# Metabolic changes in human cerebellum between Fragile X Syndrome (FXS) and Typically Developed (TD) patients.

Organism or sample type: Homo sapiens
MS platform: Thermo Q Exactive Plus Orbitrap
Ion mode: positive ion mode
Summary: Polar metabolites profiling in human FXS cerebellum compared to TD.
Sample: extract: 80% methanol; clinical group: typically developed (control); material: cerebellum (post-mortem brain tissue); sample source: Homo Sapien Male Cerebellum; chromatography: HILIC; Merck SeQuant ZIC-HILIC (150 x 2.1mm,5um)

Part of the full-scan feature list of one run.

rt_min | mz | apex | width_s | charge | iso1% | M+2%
7.85 | 114.066 | 5.4e5 | 4 | - | - | -
7.85 | 193.082 | 4.7e5 | 16 | - | - | -
7.85 | 233.113 | 4.5e5 | 16 | - | - | -
7.88 | 156.077 | 1.2e7 | 7 | 1 | 7 | -
7.88 | 95.061 | 4.1e5 | 44 | - | - | -
7.90 | 132.077 | 6.8e8 | 4 | - | - | -
7.90 | 74.097 | 8.6e6 | 42 | 1 | 6 | -
7.90 | 343.164 | 1.4e6 | 24 | - | - | -
7.92 | 253.023 | 5.5e5 | 17 | - | - | -
7.95 | 132.092 | 3.2e6 | 6 | - | - | -
7.95 | 132.061 | 3.2e6 | 14 | - | - | -
7.95 | 132.059 | 1.9e6 | 10 | - | - | -
7.95 | 973.512 | 3.8e5 | 6 | - | - | -
7.97 | 132.126 | 2.1e6 | 14 | - | - | -
7.97 | 154.059 | 1.1e6 | 14 | - | - | -
7.97 | 136.048 | 4.8e5 | 16 | - | - | -
8.00 | 209.033 | 5.5e5 | 17 | - | - | -
8.00 | 285.128 | 4.8e5 | 9 | - | - | -
8.00 | 170.033 | 4.5e5 | 20 | - | - | -
8.02 | 132.077 | 1.9e9 | 14 | 1 | 5 | -
8.02 | 263.146 | 2.7e7 | 11 | 1 | 10 | -
8.02 | 90.055 | 2.4e7 | 14 | 1 | 4 | -
8.02 | 133.074 | 2.2e7 | 16 | 1 | 4 | -
8.02 | 114.066 | 1.1e7 | 13 | 1 | 6 | -
8.02 | 115.051 | 6.5e5 | 9 | - | - | -
8.02 | 264.143 | 4.5e5 | 13 | - | - | -
8.04 | 525.285 | 9.2e5 | 9 | - | - | -
8.04 | 87.079 | 4.1e5 | 10 | - | - | -
8.07 | 389.179 | 4.4e6 | 11 | 1 | 11 | -
8.07 | 132.069 | 3.7e6 | 10 | - | - | -
8.07 | 132.063 | 2.1e6 | 10 | - | - | -
8.07 | 296.066 | 8.8e5 | 20 | - | - | -
8.07 | 515.212 | 7.2e5 | 6 | - | - | -
8.07 | 233.113 | 3.6e5 | 14 | - | - | -
8.09 | 258.110 | 4.5e7 | 16 | 1 | 9 | 1
8.09 | 132.096 | 1.5e6 | 14 | - | - | -
8.09 | 280.092 | 1.3e6 | 13 | - | - | -
8.09 | 132.088 | 1.1e6 | 11 | - | - | -
8.12 | 132.081 | 8.7e6 | 16 | - | - | -
8.12 | 104.107 | 9.2e5 | 17 | - | - | -
8.14 | 88.076 | 4.1e6 | 20 | - | - | -
8.16 | 129.066 | 3.3e7 | 10 | 1 | 6 | -
8.16 | 83.061 | 2.4e6 | 11 | - | - | -
8.16 | 132.097 | 3.8e5 | 4 | - | - | -
8.19 | 84.045 | 1.1e7 | 6 | - | - | -
8.19 | 156.077 | 3.5e6 | 6 | - | - | -
8.19 | 264.119 | 1.5e6 | 13 | - | - | -
8.19 | 101.071 | 1.0e6 | 4 | - | - | -
8.19 | 230.096 | 7.3e5 | 10 | - | - | -
8.19 | 348.070 | 6.3e5 | 11 | - | - | -
8.19 | 147.068 | 4.0e5 | 10 | - | - | -
8.19 | 340.153 | 3.9e5 | 7 | - | - | -
8.21 | 169.058 | 1.7e6 | 19 | 1 | 9 | -
8.21 | 185.032 | 6.2e5 | 17 | - | - | -
8.21 | 343.209 | 3.7e5 | 13 | - | - | -
8.23 | 147.076 | 1.4e8 | 14 | 1 | 3 | 1
8.23 | 122.081 | 3.3e6 | 4 | - | - | -
8.23 | 171.076 | 2.8e6 | 14 | - | - | -
8.23 | 101.071 | 1.8e6 | 12 | - | - | -
8.23 | 130.054 | 5.4e5 | 16 | - | - | -
8.23 | 318.177 | 4.5e5 | 10 | - | - | -
8.23 | 204.087 | 3.7e5 | 11 | - | - | -
8.26 | 84.045 | 1.3e7 | 10 | 1 | 5 | -
8.26 | 74.097 | 8.9e6 | 16 | - | - | -
8.26 | 148.080 | 7.5e6 | 6 | 1 | 2 | 1
8.26 | 156.077 | 5.0e6 | 16 | - | - | -
8.26 | 148.073 | 1.2e6 | 14 | - | - | -
8.26 | 146.092 | 1.1e6 | 7 | 1 | 16 | -
8.26 | 110.072 | 9.1e5 | 10 | - | - | -
8.26 | 102.055 | 5.1e5 | 16 | - | - | -
8.26 | 204.098 | 3.6e5 | 14 | - | - | -
8.28 | 130.050 | 9.0e7 | 14 | 1 | 0 | -
8.28 | 131.053 | 5.1e6 | 12 | - | - | -
8.28 | 133.061 | 2.7e6 | 6 | - | - | -
8.28 | 147.083 | 1.1e6 | 13 | - | - | -
8.28 | 262.176 | 9.0e5 | 12 | - | - | -
8.28 | 167.048 | 4.1e5 | 14 | - | - | -
8.31 | 126.022 | 1.7e7 | 9 | 1 | 2 | 4
8.31 | 148.080 | 7.7e6 | 7 | 1 | 12 | 1
8.31 | 101.071 | 1.6e6 | 4 | - | - | -
8.31 | 147.084 | 4.2e5 | 13 | - | - | -
8.33 | 74.097 | 8.3e6 | 6 | - | - | -
8.33 | 130.045 | 7.2e5 | 10 | - | - | -
8.35 | 244.165 | 1.7e6 | 16 | 1 | 11 | -
8.35 | 272.172 | 1.3e6 | 16 | 1 | 11 | -
8.35 | 190.119 | 3.7e5 | 12 | - | - | -
8.38 | 113.108 | 2.8e6 | 22 | - | - | -
8.38 | 90.092 | 5.8e5 | 162 | - | - | -
8.40 | 133.061 | 3.3e6 | 12 | 1 | 6 | -
8.40 | 261.144 | 1.0e6 | 13 | 1 | 12 | -
8.45 | 104.071 | 5.0e6 | 4 | - | - | -
8.48 | 130.159 | 1.1e6 | 13 | - | - | -
8.50 | 104.071 | 2.4e7 | 4 | - | - | -
8.50 | 87.045 | 3.9e6 | 4 | - | - | -
8.50 | 84.045 | 9.0e5 | 9 | - | - | -
8.50 | 235.129 | 7.1e5 | 12 | 1 | 10 | -
8.50 | 158.986 | 4.7e5 | 40 | - | - | -
8.55 | 190.071 | 3.1e6 | 15 | 1 | 7 | -
8.55 | 264.119 | 2.8e6 | 12 | 1 | 9 | -
8.55 | 130.159 | 9.8e5 | 19 | - | - | -
